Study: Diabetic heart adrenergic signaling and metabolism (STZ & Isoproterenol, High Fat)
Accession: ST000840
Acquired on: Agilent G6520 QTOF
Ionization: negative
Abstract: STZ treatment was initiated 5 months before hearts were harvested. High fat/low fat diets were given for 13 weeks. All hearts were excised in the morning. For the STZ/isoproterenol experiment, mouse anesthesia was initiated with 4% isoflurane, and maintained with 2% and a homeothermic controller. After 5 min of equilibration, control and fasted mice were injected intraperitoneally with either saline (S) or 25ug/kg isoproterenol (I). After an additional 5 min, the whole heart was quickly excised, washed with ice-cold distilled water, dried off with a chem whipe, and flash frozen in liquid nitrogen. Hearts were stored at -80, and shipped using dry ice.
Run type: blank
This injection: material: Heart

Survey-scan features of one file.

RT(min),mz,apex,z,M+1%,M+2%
7.11,1056.813,2.8e3,-,-,-
7.11,60.014,2.6e3,-,-,-
7.11,678.862,2.2e3,-,-,-
7.11,975.809,1.8e3,-,-,-
7.11,1092.750,1.7e3,-,-,-
7.11,835.843,1.7e3,-,-,-
7.11,624.891,1.5e3,-,-,-
7.11,868.584,1.5e3,-,-,-
7.11,799.853,1.5e3,-,-,-
7.13,329.974,5.1e3,-,-,-
7.13,820.932,4.6e3,-,-,-
7.13,715.011,4.3e3,-,-,-
7.13,974.833,4.1e3,-,-,-
7.13,990.863,3.3e3,-,-,-
7.13,902.906,2.8e3,-,-,-
7.13,803.896,2.8e3,-,-,-
7.13,933.831,2.4e3,-,-,-
7.13,557.934,2.3e3,-,-,-
7.13,627.922,2.1e3,-,-,-
7.13,610.901,2.0e3,-,-,-
7.13,1114.804,1.8e3,-,-,-
7.13,1072.829,1.8e3,-,-,-
7.13,992.805,1.6e3,-,-,-
7.13,772.881,1.6e3,-,-,-
7.13,953.819,1.5e3,-,-,-
7.13,1057.793,1.4e3,-,-,-
7.13,654.880,1.4e3,-,-,-
7.13,1198.694,1.4e3,-,-,-
7.15,950.875,4.7e3,-,-,-
7.15,926.900,4.1e3,-,-,-
7.15,712.884,2.1e3,-,-,-
7.15,600.941,1.9e3,-,-,-
7.15,816.834,1.9e3,-,-,-
7.15,746.857,1.7e3,-,-,-
7.15,823.864,1.7e3,-,-,-
7.15,917.822,1.7e3,1,87,-
7.15,928.816,1.7e3,-,-,-
7.15,893.824,1.7e3,-,-,-
7.15,1018.778,1.6e3,-,-,-
7.15,788.865,1.6e3,-,-,-
7.15,606.912,1.5e3,-,-,-
7.15,1122.727,1.4e3,-,-,-
7.15,1069.748,1.4e3,-,-,-
7.15,789.848,1.4e3,-,-,-
7.16,692.891,3.0e3,-,-,-
7.16,798.876,2.6e3,-,-,-
7.16,724.871,2.1e3,-,-,-
7.16,815.856,2.1e3,-,-,-
7.16,962.829,2.0e3,-,-,-
7.16,898.793,1.9e3,-,-,-
7.16,630.895,1.7e3,-,-,-
7.16,900.825,1.6e3,-,-,-
7.16,717.893,1.4e3,-,-,-
7.18,763.902,2.6e3,-,-,-
7.18,494.977,2.2e3,-,-,-
7.18,369.972,2.2e3,-,-,-
7.18,940.777,2.1e3,-,-,-
7.18,951.835,2.0e3,-,-,-
7.18,862.858,1.9e3,-,-,-
7.18,933.811,1.9e3,-,-,-
7.18,794.871,1.8e3,-,-,-
7.18,750.890,1.8e3,-,-,-
7.18,779.924,1.6e3,-,-,-
7.18,878.866,1.6e3,-,-,-
7.18,581.904,1.6e3,-,-,-
7.18,1110.726,1.6e3,-,-,-
7.18,1023.771,1.5e3,-,-,-
7.18,800.551,1.5e3,-,-,-
7.18,572.900,1.5e3,-,-,-
7.18,965.969,1.4e3,-,-,-
7.18,968.793,1.4e3,-,-,-
7.18,830.853,1.4e3,-,-,-
7.18,864.834,1.4e3,-,-,-
7.20,176.975,4.7e3,-,-,-
7.20,412.979,3.0e3,-,-,-
7.20,1032.839,2.6e3,-,-,-
7.20,754.890,2.5e3,-,-,-
7.20,730.871,2.1e3,-,-,-
7.20,741.893,2.0e3,-,-,-
7.20,710.846,2.0e3,-,-,-
7.20,885.884,1.9e3,-,-,-
7.20,842.831,1.9e3,-,-,-
7.20,757.855,1.8e3,-,-,-
7.20,870.817,1.5e3,-,-,-
7.20,848.825,1.4e3,-,-,-
7.20,777.847,1.4e3,-,-,-
7.20,861.862,1.4e3,-,-,-
7.21,762.482,3.8e3,-,-,-
7.21,697.945,2.9e3,-,-,-
7.21,880.850,2.3e3,-,-,-
7.21,739.928,1.9e3,-,-,-
7.21,1010.762,1.9e3,-,-,-
7.21,934.789,1.8e3,-,-,-
7.21,671.886,1.7e3,-,-,-
7.21,647.891,1.7e3,-,-,-
7.21,859.830,1.6e3,-,-,-
7.21,1081.744,1.5e3,-,-,-
7.21,1178.740,1.4e3,-,-,-
7.21,1152.703,1.4e3,-,-,-
7.23,676.885,1.8e3,-,-,-
